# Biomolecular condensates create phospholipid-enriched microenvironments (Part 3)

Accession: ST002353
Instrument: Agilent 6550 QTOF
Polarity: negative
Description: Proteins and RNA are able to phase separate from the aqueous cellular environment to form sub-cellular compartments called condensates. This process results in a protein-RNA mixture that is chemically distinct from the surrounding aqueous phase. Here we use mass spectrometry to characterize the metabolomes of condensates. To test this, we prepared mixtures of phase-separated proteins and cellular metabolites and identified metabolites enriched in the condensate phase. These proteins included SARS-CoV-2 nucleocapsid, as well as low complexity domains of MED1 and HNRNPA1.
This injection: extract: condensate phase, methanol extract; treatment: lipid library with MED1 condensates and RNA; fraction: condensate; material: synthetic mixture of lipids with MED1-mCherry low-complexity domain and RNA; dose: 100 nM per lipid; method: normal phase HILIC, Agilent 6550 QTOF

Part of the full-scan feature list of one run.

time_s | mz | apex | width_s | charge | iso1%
526 | 195.139 | 1.0e4 | 35 | - | -
526 | 399.013 | 9.7e3 | 51 | - | -
526 | 300.016 | 8.2e3 | 30 | - | -
527 | 525.143 | 4.3e4 | 11 | 1 | 21
527 | 147.030 | 1.2e4 | 12 | - | -
527 | 275.088 | 8.2e3 | 12 | - | -
527 | 458.018 | 8.0e3 | 26 | - | -
528 | 174.088 | 2.1e4 | 25 | - | -
528 | 115.076 | 1.2e4 | 55 | - | -
528 | 227.165 | 1.1e4 | 32 | - | -
528 | 187.999 | 8.6e3 | 17 | - | -
528 | 413.017 | 8.4e3 | 27 | - | -
529 | 854.361 | 2.2e4 | 11 | 1 | 47
529 | 146.046 | 1.7e4 | 22 | - | -
529 | 61.018 | 1.1e4 | 56 | - | -
529 | 914.363 | 1.0e4 | 7 | - | -
529 | 250.009 | 9.8e3 | 15 | - | -
530 | 455.756 | 3.7e4 | 13 | 2 | 56
530 | 435.082 | 1.6e4 | 50 | - | -
530 | 932.337 | 1.3e4 | 12 | - | -
530 | 418.026 | 1.3e4 | 54 | - | -
530 | 238.984 | 1.2e4 | 27 | - | -
530 | 483.716 | 1.1e4 | 5 | - | -
530 | 244.057 | 1.1e4 | 12 | - | -
531 | 460.018 | 2.1e4 | 15 | - | -
531 | 753.467 | 1.6e4 | 7 | - | -
532 | 1035.994 | 2.0e4 | 64 | - | -
532 | 219.101 | 1.3e4 | 55 | - | -
532 | 461.015 | 1.1e4 | 33 | - | -
532 | 243.061 | 1.1e4 | 5 | - | -
532 | 427.004 | 8.8e3 | 14 | - | -
532 | 267.233 | 8.7e3 | 23 | - | -
532 | 499.017 | 8.1e3 | 23 | - | -
533 | 159.066 | 3.6e4 | 32 | - | -
533 | 165.020 | 1.4e4 | 54 | - | -
533 | 261.034 | 1.4e4 | 8 | - | -
533 | 289.006 | 9.2e3 | 7 | - | -
533 | 422.015 | 8.7e3 | 14 | - | -
533 | 154.015 | 8.4e3 | 8 | - | -
533 | 330.022 | 8.1e3 | 4 | - | -
533 | 451.015 | 7.6e3 | 5 | - | -
534 | 88.040 | 3.3e4 | 15 | - | -
534 | 129.092 | 1.7e4 | 66 | - | -
534 | 204.016 | 1.6e4 | 12 | - | -
534 | 353.213 | 1.3e4 | 37 | - | -
534 | 320.999 | 1.3e4 | 30 | - | -
534 | 201.077 | 1.2e4 | 11 | - | -
534 | 276.041 | 1.0e4 | 7 | - | -
534 | 489.024 | 9.2e3 | 25 | - | -
534 | 127.002 | 8.9e3 | 17 | - | -
534 | 281.069 | 7.8e3 | 11 | - | -
534 | 274.013 | 7.3e3 | 9 | - | -
534 | 465.013 | 7.0e3 | 8 | - | -
534 | 314.067 | 6.9e3 | 8 | - | -
535 | 305.999 | 2.1e4 | 18 | - | -
535 | 161.045 | 1.6e4 | 9 | - | -
535 | 156.029 | 1.5e4 | 12 | - | -
535 | 272.011 | 1.1e4 | 6 | - | -
535 | 236.003 | 9.4e3 | 15 | - | -
535 | 270.007 | 8.9e3 | 21 | - | -
535 | 320.017 | 8.7e3 | 15 | - | -
535 | 383.975 | 8.5e3 | 8 | - | -
535 | 199.015 | 8.1e3 | 9 | - | -
535 | 617.045 | 7.8e3 | 14 | - | -
535 | 447.019 | 7.5e3 | 5 | - | -
536 | 173.047 | 2.1e4 | 7 | - | -
536 | 101.061 | 1.6e4 | 57 | - | -
536 | 250.012 | 9.0e3 | 8 | - | -
536 | 273.080 | 8.2e3 | 6 | - | -
536 | 402.010 | 8.2e3 | 6 | - | -
536 | 515.035 | 7.5e3 | 14 | - | -
536 | 372.020 | 7.1e3 | 14 | - | -
536 | 555.018 | 7.0e3 | 12 | - | -
537 | 301.030 | 2.3e4 | 16 | - | -
537 | 210.006 | 1.6e4 | 17 | - | -
537 | 153.056 | 1.5e4 | 61 | - | -
537 | 238.986 | 1.2e4 | 10 | - | -
537 | 261.032 | 1.2e4 | 10 | - | -
537 | 307.007 | 1.1e4 | 26 | - | -
537 | 270.252 | 1.1e4 | 27 | - | -
537 | 376.021 | 9.2e3 | 42 | - | -
537 | 505.016 | 8.8e3 | 25 | - | -
537 | 407.020 | 8.3e3 | 11 | - | -
537 | 366.019 | 8.1e3 | 10 | - | -
537 | 495.020 | 7.1e3 | 8 | - | -
538 | 374.983 | 2.9e4 | 8 | - | -
538 | 367.012 | 2.3e4 | 25 | - | -
538 | 275.165 | 2.0e4 | 69 | - | -
538 | 265.146 | 1.8e4 | 69 | - | -
538 | 616.057 | 1.5e4 | 57 | - | -
538 | 183.003 | 1.4e4 | 39 | - | -
538 | 372.867 | 1.2e4 | 14 | - | -
538 | 308.188 | 1.2e4 | 56 | - | -
538 | 204.068 | 9.6e3 | 5 | - | -
538 | 186.085 | 9.2e3 | 29 | - | -
538 | 473.013 | 9.1e3 | 20 | - | -
538 | 264.022 | 8.9e3 | 10 | - | -
538 | 288.009 | 8.3e3 | 16 | - | -
538 | 437.014 | 8.2e3 | 24 | - | -
538 | 451.008 | 8.1e3 | 5 | - | -
538 | 201.113 | 8.1e3 | 13 | - | -
538 | 115.040 | 7.4e3 | 13 | - | -
538 | 463.018 | 7.3e3 | 15 | - | -
538 | 191.036 | 7.3e3 | 7 | - | -
538 | 634.056 | 7.1e3 | 7 | - | -
538 | 549.017 | 7.1e3 | 10 | - | -
538 | 227.092 | 7.0e3 | 11 | - | -
538 | 153.024 | 6.9e3 | 8 | - | -
539 | 252.015 | 4.4e4 | 53 | - | -
539 | 344.038 | 4.0e4 | 28 | - | -
539 | 266.930 | 3.0e4 | 44 | - | -
539 | 365.236 | 1.8e4 | 66 | - | -
539 | 550.942 | 1.4e4 | 7 | - | -
539 | 311.295 | 1.3e4 | 57 | - | -
539 | 142.996 | 1.2e4 | 57 | - | -
539 | 131.945 | 1.2e4 | 55 | - | -
539 | 212.980 | 9.2e3 | 19 | - | -
539 | 411.015 | 9.1e3 | 10 | - | -
539 | 196.031 | 9.0e3 | 7 | - | -
539 | 220.004 | 8.5e3 | 22 | - | -
539 | 197.155 | 8.5e3 | 23 | - | -
539 | 481.014 | 8.1e3 | 8 | - | -
539 | 242.221 | 8.0e3 | 21 | - | -
539 | 448.027 | 7.9e3 | 24 | - | -
539 | 204.993 | 7.7e3 | 9 | - | -
539 | 191.015 | 7.7e3 | 7 | - | -
539 | 513.021 | 7.5e3 | 21 | - | -
539 | 649.055 | 7.2e3 | 11 | - | -
539 | 308.008 | 7.0e3 | 12 | - | -
540 | 256.236 | 4.5e4 | 268 | - | -
540 | 175.995 | 2.8e4 | 12 | - | -
540 | 306.962 | 2.7e4 | 70 | - | -
540 | 548.944 | 2.2e4 | 9 | - | -
540 | 118.051 | 2.1e4 | 9 | - | -
540 | 176.996 | 2.1e4 | 25 | - | -
540 | 376.985 | 1.9e4 | 8 | - | -
540 | 323.071 | 1.1e4 | 13 | - | -
540 | 552.942 | 1.1e4 | 6 | - | -
540 | 393.267 | 1.0e4 | 51 | - | -
540 | 345.146 | 9.8e3 | 14 | - | -
540 | 297.159 | 9.7e3 | 25 | - | -
540 | 709.008 | 9.2e3 | 6 | - | -
540 | 287.008 | 8.9e3 | 6 | - | -
540 | 379.006 | 8.8e3 | 10 | - | -
540 | 711.010 | 8.6e3 | 5 | - | -
540 | 272.014 | 7.9e3 | 8 | - | -
540 | 295.889 | 7.7e3 | 10 | - | -
540 | 181.086 | 7.4e3 | 11 | - | -
540 | 452.875 | 7.3e3 | 8 | - | -
540 | 384.016 | 7.0e3 | 15 | - | -
540 | 407.151 | 6.7e3 | 8 | - | -
541 | 358.002 | 2.3e4 | 11 | - | -
541 | 253.144 | 2.2e4 | 68 | - | -
541 | 359.003 | 2.1e4 | 51 | - | -
541 | 434.862 | 2.0e4 | 45 | - | -
541 | 230.066 | 1.7e4 | 14 | - | -
541 | 430.835 | 1.6e4 | 13 | - | -
541 | 418.076 | 1.5e4 | 58 | - | -
541 | 202.999 | 1.2e4 | 23 | - | -
541 | 404.021 | 9.6e3 | 21 | - | -
541 | 467.140 | 9.5e3 | 6 | - | -
541 | 487.021 | 9.1e3 | 24 | - | -
541 | 304.023 | 8.8e3 | 14 | - | -
541 | 368.016 | 8.6e3 | 25 | - | -
541 | 450.021 | 8.4e3 | 15 | - | -
541 | 197.019 | 8.2e3 | 23 | - | -
541 | 265.007 | 8.2e3 | 13 | - | -
541 | 194.089 | 7.8e3 | 19 | - | -
542 | 185.057 | 2.9e4 | 17 | - | -
542 | 236.141 | 2.1e4 | 70 | - | -
542 | 227.040 | 2.1e4 | 69 | - | -
542 | 182.989 | 1.9e4 | 39 | - | -
542 | 352.055 | 1.3e4 | 6 | - | -
542 | 329.022 | 1.3e4 | 7 | - | -
542 | 325.310 | 1.2e4 | 55 | - | -
542 | 166.016 | 1.2e4 | 14 | - | -
542 | 177.994 | 1.1e4 | 9 | - | -
542 | 207.007 | 1.1e4 | 27 | - | -
542 | 215.063 | 7.8e3 | 13 | - | -
542 | 531.013 | 7.7e3 | 17 | - | -
542 | 299.011 | 7.6e3 | 18 | - | -
542 | 395.006 | 7.0e3 | 13 | - | -
543 | 242.147 | 1.8e4 | 62 | - | -
543 | 281.103 | 1.4e4 | 58 | - | -
543 | 296.922 | 1.2e4 | 25 | - | -
543 | 141.067 | 1.0e4 | 8 | - | -
543 | 335.901 | 8.9e3 | 7 | - | -
543 | 401.020 | 8.5e3 | 26 | - | -
543 | 453.008 | 7.9e3 | 24 | - | -
543 | 645.084 | 7.8e3 | 9 | - | -
543 | 481.018 | 7.7e3 | 17 | - | -
543 | 248.023 | 7.3e3 | 15 | - | -
544 | 195.906 | 2.9e4 | 51 | - | -
544 | 451.017 | 8.0e3 | 6 | - | -
544 | 318.015 | 7.6e3 | 12 | - | -
544 | 517.028 | 7.1e3 | 14 | - | -
544 | 402.015 | 6.9e3 | 6 | - | -
545 | 705.012 | 1.2e4 | 10 | 1 | 72
545 | 356.894 | 1.1e4 | 18 | - | -
545 | 177.935 | 9.7e3 | 20 | - | -
545 | 475.014 | 8.2e3 | 21 | - | -
545 | 286.003 | 7.5e3 | 6 | - | -
546 | 94.981 | 3.3e4 | 100 | - | -
546 | 330.893 | 2.4e4 | 30 | - | -
546 | 701.010 | 2.2e4 | 10 | 1 | 49
546 | 196.904 | 1.4e4 | 34 | - | -
546 | 225.013 | 1.4e4 | 26 | - | -
546 | 324.025 | 1.3e4 | 21 | - | -
546 | 237.147 | 7.4e3 | 15 | - | -
546 | 282.022 | 7.4e3 | 13 | - | -
547 | 610.071 | 1.5e4 | 8 | - | -
547 | 738.979 | 9.3e3 | 9 | - | -
547 | 383.015 | 8.5e3 | 24 | - | -
547 | 372.007 | 8.1e3 | 9 | - | -
547 | 414.026 | 6.7e3 | 6 | - | -
548 | 716.996 | 3.5e4 | 10 | 1 | 47
548 | 699.009 | 2.9e4 | 9 | - | -
548 | 384.960 | 1.4e4 | 13 | - | -
548 | 352.049 | 1.4e4 | 11 | - | -
548 | 546.955 | 1.2e4 | 13 | - | -
548 | 413.022 | 1.2e4 | 24 | - | -
548 | 269.005 | 9.9e3 | 8 | - | -
548 | 431.014 | 9.5e3 | 23 | - | -
548 | 216.996 | 9.3e3 | 17 | - | -
548 | 528.956 | 8.8e3 | 6 | - | -
548 | 218.945 | 8.5e3 | 16 | - | -
548 | 386.957 | 8.3e3 | 8 | - | -
548 | 612.055 | 7.5e3 | 5 | - | -
549 | 173.958 | 3.1e4 | 73 | - | -
549 | 248.081 | 2.7e4 | 32 | - | -
549 | 464.978 | 2.3e4 | 12 | - | -
549 | 424.994 | 1.2e4 | 6 | - | -
549 | 720.997 | 1.1e4 | 8 | - | -
549 | 755.056 | 1.1e4 | 8 | - | -
549 | 1067.004 | 9.3e3 | 5 | - | -
549 | 181.026 | 8.4e3 | 24 | - | -
549 | 283.012 | 8.1e3 | 26 | - | -
550 | 302.009 | 1.4e4 | 22 | - | -
550 | 892.961 | 1.3e4 | 11 | - | -
550 | 304.077 | 1.3e4 | 11 | - | -
550 | 323.524 | 1.3e4 | 26 | - | -
550 | 753.061 | 1.2e4 | 9 | - | -
550 | 469.010 | 9.0e3 | 10 | - | -
550 | 452.014 | 6.8e3 | 11 | - | -
551 | 186.974 | 4.2e4 | 147 | - | -
551 | 369.060 | 4.0e4 | 24 | - | -
551 | 419.034 | 2.1e4 | 30 | - | -
551 | 317.034 | 1.8e4 | 13 | - | -
551 | 890.962 | 1.5e4 | 12 | - | -
551 | 520.974 | 1.4e4 | 9 | - | -
551 | 426.994 | 1.1e4 | 9 | - | -
551 | 192.911 | 1.1e4 | 25 | - | -
551 | 209.016 | 1.0e4 | 10 | - | -
551 | 411.012 | 8.1e3 | 11 | - | -
551 | 379.010 | 8.0e3 | 10 | - | -
551 | 215.128 | 8.0e3 | 10 | - | -
551 | 537.019 | 7.2e3 | 20 | - | -
551 | 519.020 | 7.1e3 | 14 | - | -
551 | 509.013 | 6.9e3 | 7 | - | -
552 | 157.001 | 2.1e4 | 69 | - | -
552 | 339.197 | 1.7e4 | 46 | - | -
552 | 338.011 | 1.6e4 | 23 | - | -
552 | 393.013 | 1.2e4 | 19 | - | -
552 | 385.000 | 1.1e4 | 15 | - | -
552 | 182.016 | 1.1e4 | 25 | - | -
552 | 288.890 | 1.0e4 | 19 | - | -
552 | 375.011 | 1.0e4 | 8 | - | -
553 | 247.057 | 3.0e4 | 12 | - | -
553 | 258.921 | 1.6e4 | 23 | - | -
553 | 620.928 | 1.5e4 | 10 | - | -
553 | 191.018 | 1.4e4 | 9 | - | -
553 | 358.054 | 1.2e4 | 14 | - | -
553 | 558.924 | 1.1e4 | 12 | - | -
553 | 248.582 | 8.6e3 | 19 | - | -
553 | 201.113 | 8.3e3 | 8 | - | -
553 | 352.912 | 7.8e3 | 4 | - | -
553 | 224.022 | 6.9e3 | 10 | - | -
554 | 145.039 | 4.5e4 | 16 | - | -
554 | 325.183 | 2.7e4 | 48 | - | -
554 | 454.000 | 2.7e4 | 25 | - | -
554 | 294.944 | 2.5e4 | 71 | - | -
554 | 337.042 | 1.9e4 | 14 | - | -
554 | 176.056 | 1.8e4 | 13 | - | -
554 | 335.902 | 1.5e4 | 9 | - | -
554 | 231.175 | 1.4e4 | 48 | - | -
554 | 295.889 | 1.1e4 | 5 | - | -
554 | 598.946 | 1.1e4 | 7 | - | -
554 | 103.003 | 1.1e4 | 26 | - | -
554 | 349.919 | 1.0e4 | 7 | - | -
554 | 395.244 | 9.4e3 | 24 | - | -
554 | 339.012 | 9.3e3 | 26 | - | -
554 | 265.108 | 9.3e3 | 26 | - | -
554 | 473.018 | 9.1e3 | 11 | - | -
554 | 269.213 | 8.8e3 | 17 | - | -
554 | 443.014 | 8.6e3 | 25 | - | -
554 | 127.002 | 8.2e3 | 5 | - | -
554 | 281.068 | 7.8e3 | 4 | - | -
555 | 154.948 | 3.7e4 | 94 | - | -
555 | 350.914 | 3.4e4 | 12 | - | -
555 | 275.051 | 3.0e4 | 26 | - | -
555 | 247.940 | 2.8e4 | 68 | - | -
555 | 430.835 | 2.7e4 | 7 | - | -
555 | 493.077 | 2.7e4 | 10 | - | -
555 | 304.115 | 2.5e4 | 27 | - | -
555 | 307.191 | 2.4e4 | 56 | - | -
555 | 345.041 | 2.3e4 | 7 | - | -
555 | 352.859 | 2.2e4 | 7 | - | -
555 | 237.113 | 2.0e4 | 34 | - | -
555 | 290.005 | 1.9e4 | 20 | - | -
555 | 287.088 | 1.9e4 | 13 | - | -
555 | 260.089 | 1.9e4 | 8 | - | -
555 | 306.907 | 1.7e4 | 9 | - | -
555 | 333.032 | 1.7e4 | 8 | - | -
555 | 497.153 | 1.7e4 | 6 | - | -
555 | 272.886 | 1.7e4 | 26 | - | -
555 | 117.928 | 1.6e4 | 45 | - | -
555 | 210.932 | 1.6e4 | 5 | - | -
555 | 396.865 | 1.5e4 | 7 | - | -
555 | 235.922 | 1.4e4 | 57 | - | -
555 | 474.842 | 1.4e4 | 6 | - | -
555 | 345.147 | 1.4e4 | 9 | - | -
555 | 332.026 | 1.3e4 | 7 | - | -
555 | 279.195 | 1.3e4 | 27 | - | -
555 | 201.051 | 1.2e4 | 6 | - | -
555 | 92.996 | 1.1e4 | 55 | - | -
555 | 199.098 | 9.8e3 | 26 | - | -
555 | 252.133 | 9.2e3 | 26 | - | -
555 | 429.014 | 8.1e3 | 9 | - | -
555 | 365.013 | 7.6e3 | 19 | - | -
555 | 226.007 | 6.7e3 | 14 | - | -
556 | 331.027 | 4.2e4 | 9 | - | -
556 | 352.216 | 3.6e4 | 91 | - | -
556 | 208.935 | 3.0e4 | 6 | - | -
556 | 419.173 | 2.5e4 | 45 | - | -
556 | 116.035 | 1.9e4 | 9 | - | -
556 | 467.140 | 1.5e4 | 7 | - | -
556 | 295.158 | 1.5e4 | 56 | - | -
556 | 133.032 | 1.4e4 | 7 | - | -
556 | 247.170 | 1.3e4 | 56 | - | -
556 | 508.046 | 1.2e4 | 57 | - | -
556 | 412.826 | 1.1e4 | 5 | - | -
556 | 251.093 | 1.0e4 | 50 | - | -
557 | 387.023 | 3.9e4 | 31 | - | -
557 | 162.077 | 2.1e4 | 5 | - | -
557 | 288.952 | 1.5e4 | 11 | - | -
557 | 270.989 | 1.4e4 | 10 | - | -
558 | 132.924 | 4.2e4 | 163 | - | -
558 | 61.988 | 3.8e4 | 126 | - | -
558 | 229.073 | 3.0e4 | 6 | - | -
566 | 653.108 | 4.4e4 | 12 | - | -
569 | 274.076 | 3.3e4 | 27 | - | -
574 | 61.988 | 2.8e4 | 16 | - | -
574 | 138.986 | 2.4e4 | 17 | - | -
576 | 252.915 | 3.5e4 | 15 | - | -
576 | 575.144 | 2.8e4 | 5 | - | -
577 | 176.935 | 3.0e4 | 12 | - | -
577 | 284.268 | 2.7e4 | 16 | - | -
577 | 199.171 | 2.4e4 | 10 | - | -
579 | 619.171 | 4.1e4 | 11 | - | -
579 | 251.129 | 3.3e4 | 40 | - | -
579 | 379.252 | 2.9e4 | 10 | - | -
579 | 326.029 | 2.4e4 | 12 | - | -
579 | 234.005 | 2.1e4 | 8 | - | -
580 | 605.156 | 4.2e4 | 7 | - | -
580 | 170.082 | 3.5e4 | 11 | - | -
580 | 247.094 | 3.4e4 | 11 | - | -
580 | 161.021 | 3.0e4 | 35 | - | -
580 | 154.948 | 2.7e4 | 12 | - | -
580 | 141.017 | 2.5e4 | 11 | - | -
580 | 351.221 | 2.3e4 | 8 | - | -
580 | 405.158 | 2.1e4 | 8 | - | -
580 | 294.890 | 2.1e4 | 6 | - | -
581 | 174.041 | 2.8e4 | 10 | - | -
581 | 94.994 | 2.6e4 | 15 | - | -
581 | 293.891 | 2.5e4 | 7 | - | -
581 | 373.009 | 2.4e4 | 10 | - | -
581 | 478.390 | 2.2e4 | 4 | - | -
582 | 252.015 | 2.8e4 | 11 | - | -
582 | 341.004 | 2.3e4 | 6 | - | -
582 | 253.002 | 2.1e4 | 6 | - | -
583 | 94.981 | 2.6e4 | 14 | - | -
583 | 185.057 | 2.5e4 | 12 | - | -
586 | 144.547 | 4.1e4 | 13 | - | -
587 | 272.088 | 2.1e4 | 12 | - | -
588 | 391.019 | 4.5e4 | 9 | - | -
588 | 288.297 | 3.1e4 | 7 | - | -
590 | 220.989 | 2.2e4 | 25 | - | -
593 | 618.186 | 1.8e4 | 4 | - | -
594 | 635.114 | 4.4e4 | 8 | - | -
595 | 390.066 | 4.4e4 | 10 | - | -
595 | 138.986 | 2.4e4 | 15 | - | -
595 | 211.134 | 1.6e4 | 10 | - | -
596 | 326.029 | 2.4e4 | 17 | - | -
596 | 168.991 | 1.7e4 | 5 | - | -
597 | 358.021 | 3.1e4 | 8 | - | -
598 | 131.035 | 3.2e4 | 18 | - | -
598 | 94.994 | 2.4e4 | 14 | - | -
598 | 253.001 | 2.0e4 | 12 | - | -
598 | 170.991 | 1.9e4 | 12 | - | -
599 | 288.998 | 3.9e4 | 13 | - | -
